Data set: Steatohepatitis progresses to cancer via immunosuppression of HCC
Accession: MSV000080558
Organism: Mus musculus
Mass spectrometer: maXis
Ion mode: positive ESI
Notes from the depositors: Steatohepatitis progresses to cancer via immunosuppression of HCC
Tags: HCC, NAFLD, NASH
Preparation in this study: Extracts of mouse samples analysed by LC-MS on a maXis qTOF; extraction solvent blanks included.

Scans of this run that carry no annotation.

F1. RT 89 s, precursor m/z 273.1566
strong (>30%): 130.088 175.112 264.147 129.104 210.072 269.025 197.125 173.131 229.071 271.080 140.074 133.035 138.018 135.050 84.083 86.100 126.910 124.117

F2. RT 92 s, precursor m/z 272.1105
strong (>30%): 272.108
medium (5-30%): 175.118 147.112 129.099 86.097 138.016 197.125 84.082
weak (<5%): 136.059 130.086 171.116 254.025 157.136 99.047 144.064 256.153 259.151 201.129

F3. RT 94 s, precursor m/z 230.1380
strong (>30%): 213.106 175.119 178.110 86.100 159.112 84.080 173.094 129.103
medium (5-30%): 187.147 200.142 211.116 192.108 158.094 98.075 137.060 215.100 87.056 194.065

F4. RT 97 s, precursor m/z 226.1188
strong (>30%): 120.082 226.119
medium (5-30%): 175.120 86.097 116.073 129.102 110.070 121.085 158.016 176.125 103.052 183.091
weak (<5%): 130.091 102.055 140.001 202.129 207.087 97.042

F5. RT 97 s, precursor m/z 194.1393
strong (>30%): 86.098 175.119 194.137
medium (5-30%): 158.090 172.125 84.083 135.042 129.086 185.162 129.104 186.121 104.048 130.091 136.044 171.997 116.072 172.095 176.072

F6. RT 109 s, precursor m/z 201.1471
strong (>30%): 86.096 201.147 175.118
medium (5-30%): 129.104 130.096 158.093 156.107 112.086 168.094 185.109
weak (<5%): 84.087 195.018 155.119 157.135 178.114 176.126 185.075 115.092

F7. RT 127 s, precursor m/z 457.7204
strong (>30%): 229.154
medium (5-30%): 457.723 316.184 186.086 245.111 449.212 448.713 243.110 86.098 230.157 449.710 187.107 440.698 439.167 208.058 383.672 169.062 455.224

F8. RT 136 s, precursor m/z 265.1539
strong (>30%): 265.153 120.082
medium (5-30%): 116.071 166.087 121.083 86.099 263.141 84.082 229.166 204.115 104.055
weak (<5%): 216.069 255.165 245.125 124.070 246.076 253.102 186.089

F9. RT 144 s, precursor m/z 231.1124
strong (>30%): 158.095 231.111
medium (5-30%): 188.070 86.099 168.141 214.087 186.151 129.101 154.063 144.082 143.074 159.098 110.072 156.079 84.046 174.095 120.078 168.071

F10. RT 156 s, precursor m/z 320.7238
strong (>30%): 143.120 244.163 149.058 147.114 86.098 319.162 129.101
medium (5-30%): 177.105 120.079 227.177 319.107 157.095 303.143 166.088 145.063 116.072 245.159 320.722

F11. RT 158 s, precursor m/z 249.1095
strong (>30%): 249.107
medium (5-30%): 86.100 160.135
weak (<5%): 173.129 193.772 192.073 217.124 174.126 191.145 205.871 127.127 134.064 158.110 129.138 235.150 163.062 203.098 161.047

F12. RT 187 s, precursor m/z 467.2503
strong (>30%): 467.250 120.081 362.212 425.243
medium (5-30%): 464.776 86.098 229.153 465.229 465.284 316.206 127.052 421.245 265.155 185.165 372.711 255.105 110.072 143.115

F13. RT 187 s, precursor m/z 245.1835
strong (>30%): 86.098 245.184
medium (5-30%): 132.101 209.151 163.150 227.167
weak (<5%): 214.150 109.103 191.147 139.075 87.101 199.178 212.124 121.101 166.929 112.052 107.086 186.108

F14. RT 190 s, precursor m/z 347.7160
strong (>30%): 132.103 86.097 251.151 223.154 110.072
medium (5-30%): 203.138 282.169 178.133 302.164 346.185 344.166 224.155 190.106 288.128 159.089 87.099 133.103 84.083

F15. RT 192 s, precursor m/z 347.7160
strong (>30%): 132.100 86.097 110.072 251.147 203.138 223.155 346.188 133.103 120.080 250.166 252.153 220.110 166.084
medium (5-30%): 122.029 119.083 340.174 271.176 286.129

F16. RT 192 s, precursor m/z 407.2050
strong (>30%): 407.207 120.083
medium (5-30%): 287.196 405.230 128.107 86.098 84.084 245.183 129.102 405.194 348.137 351.204 103.058 147.111 178.093 84.046 235.112 341.139

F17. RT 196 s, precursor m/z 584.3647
strong (>30%): 229.153 584.364
medium (5-30%): 199.181 358.195 227.174 129.103 582.311 230.162 181.097 86.098 209.092 185.162 132.102 356.227 580.947
weak (<5%): 183.150 120.083 116.071

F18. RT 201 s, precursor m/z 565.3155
strong (>30%): 129.104 159.089 562.291 86.099 120.080 563.300 84.046 243.134 244.087 215.141 245.088 278.149 167.078 169.134 187.072 409.201 296.117 136.038

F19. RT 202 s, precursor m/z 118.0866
strong (>30%): 118.086
medium (5-30%): 94.516

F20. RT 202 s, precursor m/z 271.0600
strong (>30%): 271.060
medium (5-30%): 225.055 197.061 137.023 171.996 149.058 172.133 160.133 163.037 216.117 137.061 196.079 218.060 201.057 203.083
weak (<5%): 107.047 140.080 161.093

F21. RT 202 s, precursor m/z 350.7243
strong (>30%): 229.153 350.728 86.096 129.101 136.061 349.167 84.082 349.215 213.126
medium (5-30%): 341.154 120.083 130.054 331.183 104.051 135.115 260.144 191.115 183.053

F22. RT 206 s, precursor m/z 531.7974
strong (>30%): 86.098 529.271 531.803 530.202 530.277 129.101 247.119
medium (5-30%): 229.152 156.079 187.086 223.097 515.296 187.108 486.283 173.122 291.137 84.084 122.065

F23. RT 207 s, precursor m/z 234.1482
strong (>30%): 234.147
medium (5-30%): 148.077 203.028 192.100 185.083 107.083 212.125 164.106 215.114 138.040 156.076 215.060 96.067 132.891 157.970 163.109 179.131 161.131

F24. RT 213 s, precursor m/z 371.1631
strong (>30%): 371.161
medium (5-30%): 337.088 109.104 86.096 209.151 291.199 95.050 267.147 181.066 207.062 369.237 191.145 243.128 144.081 186.057 351.110 369.200 107.087

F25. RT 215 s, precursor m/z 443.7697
strong (>30%): 86.098 143.118 201.120 442.184
medium (5-30%): 171.114 441.238 441.273 344.145 270.119 305.185 147.113 133.100 144.067 235.109 171.097 441.194 252.763 230.137

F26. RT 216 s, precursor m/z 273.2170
strong (>30%): 273.220 86.098 160.131 163.040
medium (5-30%): 153.018 255.208 236.111 164.041 179.044 163.088 256.931 266.174 252.141 130.087 237.145 181.062 248.064 117.068

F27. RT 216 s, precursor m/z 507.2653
strong (>30%): 507.269 86.098 120.081 505.279 201.104 504.285
medium (5-30%): 376.180 229.101 171.148 279.166 199.145 129.101 416.212 295.161 213.083 102.056 153.100 143.117

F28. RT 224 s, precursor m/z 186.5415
strong (>30%): 175.034
medium (5-30%): 166.031 98.980 156.020 170.014 178.043 141.076 174.029 184.039 140.001 157.024 164.027 145.084 182.076 102.972 128.112 183.078 151.006

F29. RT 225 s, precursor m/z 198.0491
strong (>30%): 183.022 174.015 186.023 175.018 116.978 132.958 91.057 155.974 111.990 119.053 185.068 116.996 152.029 179.088 174.092 179.144 188.138
medium (5-30%): 165.005

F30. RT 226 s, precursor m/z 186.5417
strong (>30%): 174.025 165.020
medium (5-30%): 163.113 181.026 157.029 125.063 175.031 176.070 181.128 98.978 116.986 140.001 132.999 162.990 183.031 127.103 156.013 84.963
